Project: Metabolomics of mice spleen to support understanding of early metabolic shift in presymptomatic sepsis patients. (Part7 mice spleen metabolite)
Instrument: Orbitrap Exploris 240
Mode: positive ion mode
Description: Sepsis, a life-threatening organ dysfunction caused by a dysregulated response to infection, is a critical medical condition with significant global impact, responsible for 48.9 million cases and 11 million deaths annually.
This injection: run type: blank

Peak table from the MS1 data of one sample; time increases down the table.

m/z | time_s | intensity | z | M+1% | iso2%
207.174 | 808 | 7.6e4 | - | - | -
532.711 | 808 | 6.8e4 | - | - | -
556.442 | 808 | 6.7e4 | - | - | -
268.227 | 808 | 5.6e4 | - | - | -
499.765 | 808 | 5.5e4 | - | - | -
229.143 | 808 | 5.4e4 | - | - | -
452.395 | 809 | 2.3e5 | - | - | -
694.496 | 809 | 9.9e4 | - | - | -
361.222 | 809 | 7.1e4 | - | - | -
245.051 | 809 | 5.8e4 | - | - | -
158.118 | 809 | 5.8e4 | - | - | -
155.047 | 809 | 5.7e4 | - | - | -
158.962 | 809 | 5.1e4 | - | - | -
139.075 | 809 | 7.9e4 | - | - | -
133.959 | 809 | 6.2e4 | - | - | -
185.154 | 809 | 6.2e4 | - | - | -
472.780 | 810 | 8.0e4 | - | - | -
313.177 | 810 | 7.7e4 | - | - | -
150.112 | 810 | 7.5e4 | - | - | -
684.203 | 810 | 5.9e4 | - | - | -
568.442 | 811 | 1.1e5 | - | - | -
114.055 | 811 | 5.3e4 | - | - | -
402.358 | 811 | 4.4e4 | - | - | -
512.416 | 811 | 7.3e4 | - | - | -
319.284 | 811 | 6.4e4 | - | - | -
220.935 | 811 | 6.3e4 | - | - | -
278.246 | 811 | 6.2e4 | - | - | -
612.468 | 811 | 6.0e4 | - | - | -
184.144 | 811 | 5.4e4 | - | - | -
427.391 | 812 | 1.9e5 | - | - | -
440.869 | 812 | 6.5e4 | - | - | -
114.066 | 812 | 5.7e4 | - | - | -
445.288 | 812 | 4.9e4 | - | - | -
521.829 | 813 | 8.8e4 | - | - | -
313.310 | 813 | 8.1e4 | - | - | -
804.490 | 813 | 7.0e4 | - | - | -
365.303 | 813 | 7.0e4 | - | - | -
153.127 | 813 | 6.9e4 | - | - | -
270.279 | 813 | 6.8e4 | - | - | -
337.932 | 813 | 6.7e4 | - | - | -
202.144 | 813 | 5.2e4 | - | - | -
195.101 | 813 | 5.0e4 | - | - | -
656.400 | 813 | 4.6e4 | - | - | -
303.289 | 813 | 1.4e5 | - | - | -
279.232 | 813 | 7.0e4 | - | - | -
331.889 | 813 | 6.6e4 | - | - | -
471.796 | 813 | 6.6e4 | - | - | -
157.084 | 813 | 6.3e4 | - | - | -
196.126 | 813 | 6.1e4 | - | - | -
609.881 | 813 | 5.6e4 | - | - | -
369.384 | 814 | 8.0e4 | - | - | -
431.777 | 814 | 6.4e4 | - | - | -
470.812 | 814 | 6.1e4 | - | - | -
233.175 | 814 | 5.7e4 | - | - | -
348.311 | 814 | 4.9e4 | - | - | -
489.314 | 814 | 8.7e4 | - | - | -
213.185 | 814 | 8.3e4 | - | - | -
207.159 | 814 | 6.3e4 | - | - | -
326.147 | 814 | 6.1e4 | - | - | -
129.048 | 814 | 5.2e4 | - | - | -
700.426 | 814 | 5.0e4 | - | - | -
704.212 | 815 | 9.1e4 | - | - | -
760.579 | 815 | 7.1e4 | - | - | -
446.802 | 815 | 6.6e4 | - | - | -
199.133 | 815 | 6.6e4 | - | - | -
719.703 | 815 | 6.4e4 | - | - | -
454.767 | 815 | 5.5e4 | - | - | -
702.214 | 816 | 1.7e5 | - | - | -
177.112 | 816 | 5.8e4 | - | - | -
132.102 | 816 | 4.9e4 | - | - | -
367.376 | 816 | 7.8e4 | - | - | -
300.290 | 816 | 7.6e4 | - | - | -
143.070 | 816 | 7.0e4 | - | - | -
397.272 | 816 | 6.1e4 | - | - | -
287.269 | 816 | 5.1e4 | - | - | -
524.416 | 817 | 1.4e5 | - | - | -
97.101 | 817 | 8.6e4 | - | - | -
127.075 | 817 | 7.0e4 | - | - | -
218.211 | 817 | 6.6e4 | - | - | -
127.112 | 817 | 6.3e4 | - | - | -
166.985 | 817 | 6.1e4 | - | - | -
181.987 | 817 | 5.9e4 | - | - | -
135.080 | 817 | 5.6e4 | - | - | -
439.379 | 817 | 5.1e4 | - | - | -
216.085 | 817 | 4.9e4 | - | - | -
716.552 | 818 | 1.0e5 | - | - | -
350.326 | 818 | 7.5e4 | - | - | -
288.290 | 818 | 7.0e4 | - | - | -
230.890 | 818 | 6.7e4 | - | - | -
215.126 | 818 | 6.3e4 | - | - | -
297.242 | 818 | 6.0e4 | - | - | -
703.214 | 818 | 1.3e5 | - | - | -
477.301 | 818 | 8.4e4 | - | - | -
347.125 | 818 | 6.6e4 | - | - | -
144.102 | 818 | 6.0e4 | - | - | -
448.350 | 818 | 6.0e4 | - | - | -
268.227 | 818 | 5.7e4 | - | - | -
388.355 | 819 | 7.4e4 | - | - | -
394.352 | 819 | 7.2e4 | - | - | -
700.261 | 819 | 6.1e4 | - | - | -
556.442 | 819 | 5.8e4 | - | - | -
535.836 | 819 | 5.6e4 | - | - | -
543.842 | 820 | 7.4e4 | - | - | -
168.102 | 820 | 7.0e4 | - | - | -
93.070 | 820 | 5.2e4 | - | - | -
313.178 | 820 | 4.9e4 | - | - | -
480.390 | 820 | 8.1e4 | - | - | -
528.768 | 820 | 7.2e4 | - | - | -
246.243 | 820 | 5.8e4 | - | - | -
434.852 | 821 | 8.6e4 | - | - | -
193.159 | 821 | 6.0e4 | - | - | -
197.117 | 822 | 7.3e4 | - | - | -
199.133 | 822 | 7.0e4 | - | - | -
207.174 | 822 | 6.5e4 | - | - | -
220.935 | 822 | 5.4e4 | - | - | -
84.044 | 822 | 7.5e4 | - | - | -
335.279 | 822 | 5.4e4 | - | - | -
380.301 | 822 | 4.9e4 | - | - | -
270.279 | 823 | 8.0e4 | - | - | -
672.525 | 824 | 1.0e5 | - | - | -
343.296 | 824 | 7.4e4 | - | - | -
287.269 | 824 | 6.5e4 | - | - | -
348.311 | 824 | 6.5e4 | - | - | -
328.012 | 824 | 6.2e4 | - | - | -
200.165 | 824 | 5.2e4 | - | - | -
153.127 | 824 | 6.8e4 | - | - | -
181.987 | 824 | 5.4e4 | - | - | -
366.373 | 825 | 2.8e5 | 1 | 24 | -
402.358 | 825 | 5.4e4 | - | - | -
326.147 | 825 | 4.7e4 | - | - | -
518.813 | 826 | 7.0e4 | - | - | -
464.431 | 826 | 6.9e4 | - | - | -
617.385 | 826 | 5.9e4 | - | - | -
379.282 | 826 | 5.9e4 | - | - | -
628.499 | 826 | 1.6e5 | - | - | -
631.392 | 826 | 8.1e4 | - | - | -
136.990 | 826 | 8.1e4 | - | - | -
237.221 | 826 | 6.0e4 | - | - | -
215.126 | 826 | 6.0e4 | - | - | -
143.107 | 826 | 5.3e4 | - | - | -
565.855 | 827 | 7.3e4 | - | - | -
195.101 | 827 | 5.8e4 | - | - | -
281.246 | 828 | 1.3e5 | - | - | -
67.054 | 828 | 5.8e4 | - | - | -
88.039 | 828 | 5.8e4 | - | - | -
192.008 | 828 | 5.8e4 | - | - | -
89.964 | 828 | 8.2e4 | - | - | -
246.178 | 828 | 7.6e4 | - | - | -
265.253 | 828 | 7.1e4 | - | - | -
257.247 | 828 | 6.6e4 | - | - | -
365.303 | 828 | 6.4e4 | - | - | -
439.380 | 828 | 6.1e4 | - | - | -
103.075 | 828 | 5.6e4 | - | - | -
85.101 | 829 | 7.8e4 | - | - | -
158.962 | 829 | 5.3e4 | - | - | -
225.185 | 830 | 8.5e4 | - | - | -
532.710 | 830 | 7.5e4 | - | - | -
114.055 | 830 | 6.1e4 | - | - | -
647.559 | 830 | 5.3e4 | - | - | -
556.442 | 830 | 5.2e4 | - | - | -
584.473 | 830 | 2.3e5 | - | - | -
650.307 | 830 | 9.3e4 | - | - | -
440.268 | 830 | 5.4e4 | - | - | -
184.133 | 830 | 5.3e4 | - | - | -
142.086 | 830 | 5.3e4 | - | - | -
144.102 | 830 | 5.0e4 | - | - | -
340.394 | 831 | 1.1e5 | - | - | -
568.442 | 831 | 6.8e4 | - | - | -
330.009 | 831 | 5.4e4 | - | - | -
804.489 | 831 | 5.2e4 | - | - | -
175.036 | 831 | 5.1e4 | - | - | -
664.661 | 832 | 5.1e4 | - | - | -
141.001 | 832 | 6.9e4 | - | - | -
760.463 | 833 | 7.7e4 | - | - | -
518.812 | 833 | 7.6e4 | - | - | -
177.956 | 833 | 5.7e4 | - | - | -
719.703 | 833 | 5.7e4 | - | - | -
632.277 | 834 | 2.3e5 | 1 | 36 | -
213.185 | 834 | 8.4e4 | - | - | -
694.496 | 834 | 8.3e4 | - | - | -
540.447 | 834 | 2.4e5 | 1 | 33 | -
308.295 | 834 | 1.1e5 | - | - | -
551.345 | 834 | 8.0e4 | - | - | -
154.123 | 834 | 7.0e4 | - | - | -
297.242 | 834 | 6.8e4 | - | - | -
319.284 | 834 | 6.8e4 | - | - | -
393.297 | 834 | 6.0e4 | - | - | -
220.935 | 834 | 5.4e4 | - | - | -
150.112 | 835 | 8.0e4 | - | - | -
230.183 | 835 | 7.3e4 | - | - | -
415.211 | 835 | 7.0e4 | - | - | -
73.969 | 835 | 6.9e4 | - | - | -
716.437 | 835 | 5.9e4 | - | - | -
700.427 | 835 | 5.8e4 | - | - | -
198.149 | 835 | 4.8e4 | - | - | -
239.201 | 835 | 4.7e4 | - | - | -
700.261 | 836 | 6.7e4 | - | - | -
245.051 | 836 | 6.6e4 | - | - | -
384.838 | 836 | 6.1e4 | - | - | -
320.920 | 836 | 5.5e4 | - | - | -
671.236 | 836 | 8.9e4 | - | - | -
97.101 | 836 | 7.5e4 | - | - | -
67.054 | 836 | 7.0e4 | - | - | -
524.416 | 836 | 6.1e4 | - | - | -
158.118 | 836 | 5.8e4 | - | - | -
471.796 | 837 | 6.7e4 | - | - | -
380.337 | 837 | 6.1e4 | - | - | -
614.484 | 837 | 7.7e4 | - | - | -
348.311 | 837 | 6.7e4 | - | - | -
89.964 | 837 | 6.5e4 | - | - | -
397.272 | 837 | 5.5e4 | - | - | -
556.442 | 837 | 5.4e4 | - | - | -
113.096 | 838 | 7.7e4 | - | - | -
184.133 | 838 | 7.5e4 | - | - | -
361.222 | 838 | 7.3e4 | - | - | -
532.710 | 838 | 6.4e4 | - | - | -
337.932 | 838 | 6.3e4 | - | - | -
402.358 | 838 | 6.3e4 | - | - | -
135.102 | 838 | 5.8e4 | - | - | -
143.107 | 838 | 5.8e4 | - | - | -
496.421 | 839 | 2.9e5 | 1 | 31 | -
127.112 | 839 | 6.8e4 | - | - | -
279.232 | 839 | 6.7e4 | - | - | -
199.133 | 839 | 6.5e4 | - | - | -
114.066 | 839 | 5.8e4 | - | - | -
129.048 | 839 | 5.3e4 | - | - | -
469.295 | 839 | 8.9e4 | - | - | -
359.352 | 839 | 7.3e4 | - | - | -
612.468 | 839 | 7.2e4 | - | - | -
193.159 | 839 | 7.0e4 | - | - | -
230.890 | 839 | 6.9e4 | - | - | -
448.350 | 839 | 6.7e4 | - | - | -
315.253 | 839 | 6.3e4 | - | - | -
184.144 | 839 | 6.0e4 | - | - | -
158.962 | 840 | 7.2e4 | - | - | -
684.203 | 840 | 6.8e4 | - | - | -
196.126 | 840 | 6.1e4 | - | - | -
804.490 | 840 | 5.9e4 | - | - | -
439.379 | 840 | 5.4e4 | - | - | -
670.233 | 841 | 2.3e5 | - | - | -
655.262 | 841 | 1.8e5 | - | - | -
193.970 | 841 | 7.8e4 | - | - | -
517.778 | 841 | 7.7e4 | - | - | -
268.227 | 841 | 5.8e4 | - | - | -
452.395 | 841 | 3.2e5 | 1 | 22 | -
237.148 | 841 | 5.7e4 | - | - | -
88.087 | 842 | 6.7e4 | - | - | -
225.185 | 842 | 6.2e4 | - | - | -
649.303 | 843 | 3.2e5 | - | - | -
380.301 | 843 | 7.9e4 | - | - | -
369.384 | 843 | 7.6e4 | - | - | -
148.097 | 843 | 6.6e4 | - | - | -
229.143 | 843 | 6.4e4 | - | - | -
135.969 | 843 | 6.1e4 | - | - | -
308.279 | 843 | 4.7e4 | - | - | -
303.289 | 843 | 2.6e5 | - | - | -
568.442 | 843 | 9.2e4 | - | - | -
320.316 | 843 | 8.5e4 | - | - | -
420.405 | 843 | 7.8e4 | - | - | -
716.437 | 843 | 7.6e4 | - | - | -
215.126 | 843 | 6.8e4 | - | - | -
408.368 | 844 | 2.1e5 | - | - | -
391.342 | 844 | 8.2e4 | - | - | -
168.102 | 844 | 7.6e4 | - | - | -
343.296 | 844 | 6.3e4 | - | - | -
309.241 | 844 | 5.6e4 | - | - | -
253.946 | 844 | 5.5e4 | - | - | -
187.096 | 844 | 4.6e4 | - | - | -
528.768 | 845 | 6.4e4 | - | - | -
221.154 | 845 | 5.6e4 | - | - | -
700.427 | 845 | 5.2e4 | - | - | -
518.369 | 845 | 1.1e5 | - | - | -
141.001 | 845 | 6.5e4 | - | - | -
150.112 | 845 | 6.4e4 | - | - | -
470.812 | 845 | 6.3e4 | - | - | -
241.143 | 845 | 4.6e4 | - | - | -
701.409 | 846 | 8.9e4 | - | - | -
573.358 | 846 | 6.1e4 | - | - | -
177.956 | 846 | 5.9e4 | - | - | -
364.342 | 847 | 1.7e5 | - | - | -
347.316 | 847 | 1.4e5 | - | - | -
152.969 | 847 | 6.0e4 | - | - | -
192.008 | 847 | 5.9e4 | - | - | -
328.012 | 847 | 5.1e4 | - | - | -
139.075 | 847 | 7.4e4 | - | - | -
617.385 | 848 | 5.6e4 | - | - | -
694.496 | 849 | 9.0e4 | - | - | -
313.177 | 849 | 6.7e4 | - | - | -
439.380 | 849 | 5.5e4 | - | - | -
125.107 | 849 | 5.4e4 | - | - | -
499.765 | 849 | 5.3e4 | - | - | -
297.279 | 849 | 1.6e5 | - | - | -
337.272 | 849 | 8.5e4 | - | - | -
431.777 | 849 | 6.3e4 | - | - | -
200.165 | 849 | 6.2e4 | - | - | -
719.704 | 849 | 6.0e4 | - | - | -
106.086 | 849 | 6.0e4 | - | - | -
121.954 | 849 | 5.6e4 | - | - | -
491.309 | 850 | 9.0e4 | - | - | -
93.070 | 850 | 6.4e4 | - | - | -
554.410 | 851 | 9.6e4 | - | - | -
135.102 | 851 | 7.4e4 | - | - | -
684.203 | 851 | 6.8e4 | - | - | -
470.812 | 851 | 6.1e4 | - | - | -
469.329 | 851 | 7.9e4 | - | - | -
127.112 | 851 | 6.9e4 | - | - | -
609.881 | 851 | 6.4e4 | - | - | -
557.348 | 852 | 8.9e4 | - | - | -
213.160 | 852 | 7.9e4 | - | - | -
565.855 | 852 | 7.8e4 | - | - | -
233.175 | 852 | 6.8e4 | - | - | -
446.802 | 852 | 6.7e4 | - | - | -
181.987 | 852 | 6.1e4 | - | - | -
185.154 | 853 | 7.9e4 | - | - | -
193.159 | 853 | 5.3e4 | - | - | -
579.361 | 853 | 7.0e4 | - | - | -
88.022 | 853 | 6.5e4 | - | - | -
85.101 | 853 | 6.5e4 | - | - | -
207.159 | 853 | 6.1e4 | - | - | -
112.039 | 853 | 6.1e4 | - | - | -
155.118 | 853 | 5.2e4 | - | - | -
270.279 | 853 | 4.8e4 | - | - | -
543.842 | 854 | 8.0e4 | - | - | -
337.932 | 854 | 5.1e4 | - | - | -
445.288 | 855 | 8.4e4 | - | - | -
103.075 | 855 | 7.3e4 | - | - | -
154.123 | 855 | 7.1e4 | - | - | -
744.453 | 855 | 5.7e4 | - | - | -
548.452 | 855 | 1.7e5 | - | - | -
587.868 | 855 | 8.0e4 | - | - | -
180.102 | 855 | 6.2e4 | - | - | -
213.112 | 855 | 5.3e4 | - | - | -
521.829 | 856 | 8.2e4 | - | - | -
315.134 | 856 | 7.9e4 | - | - | -
207.138 | 856 | 6.3e4 | - | - | -
246.178 | 857 | 7.1e4 | - | - | -
700.427 | 857 | 6.5e4 | - | - | -
268.227 | 857 | 6.3e4 | - | - | -
230.183 | 857 | 7.4e4 | - | - | -
97.101 | 857 | 6.8e4 | - | - | -
206.988 | 857 | 6.0e4 | - | - | -
481.890 | 857 | 5.6e4 | - | - | -
447.283 | 857 | 5.3e4 | - | - | -
315.253 | 858 | 7.7e4 | - | - | -
496.421 | 858 | 6.8e4 | - | - | -
144.102 | 858 | 6.3e4 | - | - | -
271.190 | 858 | 4.6e4 | - | - | -
380.301 | 858 | 4.5e4 | - | - | -
143.070 | 859 | 8.4e4 | - | - | -
804.489 | 859 | 7.4e4 | - | - | -
549.507 | 859 | 6.5e4 | - | - | -
143.107 | 859 | 5.8e4 | - | - | -
130.123 | 859 | 5.8e4 | - | - | -
469.295 | 859 | 6.9e4 | - | - | -
348.311 | 859 | 6.0e4 | - | - | -
104.071 | 859 | 5.9e4 | - | - | -
221.154 | 859 | 5.9e4 | - | - | -
637.468 | 859 | 5.7e4 | - | - | -
150.112 | 860 | 7.5e4 | - | - | -
193.159 | 860 | 6.9e4 | - | - | -
439.379 | 860 | 6.6e4 | - | - | -
347.125 | 860 | 6.5e4 | - | - | -
148.097 | 860 | 6.0e4 | - | - | -
350.326 | 861 | 7.1e4 | - | - | -
257.247 | 861 | 7.0e4 | - | - | -
184.133 | 861 | 6.5e4 | - | - | -
380.337 | 861 | 6.2e4 | - | - | -
288.290 | 862 | 7.8e4 | - | - | -
119.085 | 862 | 7.5e4 | - | - | -
422.311 | 862 | 6.9e4 | - | - | -
601.374 | 862 | 6.4e4 | - | - | -
197.117 | 862 | 6.2e4 | - | - | -
237.221 | 862 | 5.8e4 | - | - | -
187.133 | 863 | 8.7e4 | - | - | -
457.329 | 863 | 7.6e4 | - | - | -
199.133 | 863 | 7.2e4 | - | - | -
187.096 | 863 | 7.2e4 | - | - | -
556.441 | 863 | 6.1e4 | - | - | -
475.173 | 863 | 1.0e5 | - | - | -
407.185 | 863 | 8.3e4 | - | - | -
213.185 | 863 | 8.2e4 | - | - | -
225.185 | 863 | 7.2e4 | - | - | -
300.290 | 863 | 6.7e4 | - | - | -
319.284 | 863 | 6.6e4 | - | - | -
233.175 | 863 | 6.5e4 | - | - | -
282.204 | 864 | 7.3e4 | - | - | -
245.051 | 864 | 6.0e4 | - | - | -
631.894 | 864 | 5.9e4 | - | - | -
174.992 | 864 | 5.5e4 | - | - | -
371.226 | 864 | 9.7e4 | - | - | -
85.101 | 864 | 7.7e4 | - | - | -
313.178 | 864 | 7.2e4 | - | - | -
397.272 | 864 | 6.5e4 | - | - | -
192.009 | 864 | 6.3e4 | - | - | -
225.111 | 864 | 6.1e4 | - | - | -
206.988 | 864 | 5.7e4 | - | - | -
229.143 | 865 | 9.5e4 | - | - | -
117.018 | 865 | 8.1e4 | - | - | -
168.102 | 865 | 7.8e4 | - | - | -
343.296 | 865 | 6.9e4 | - | - | -
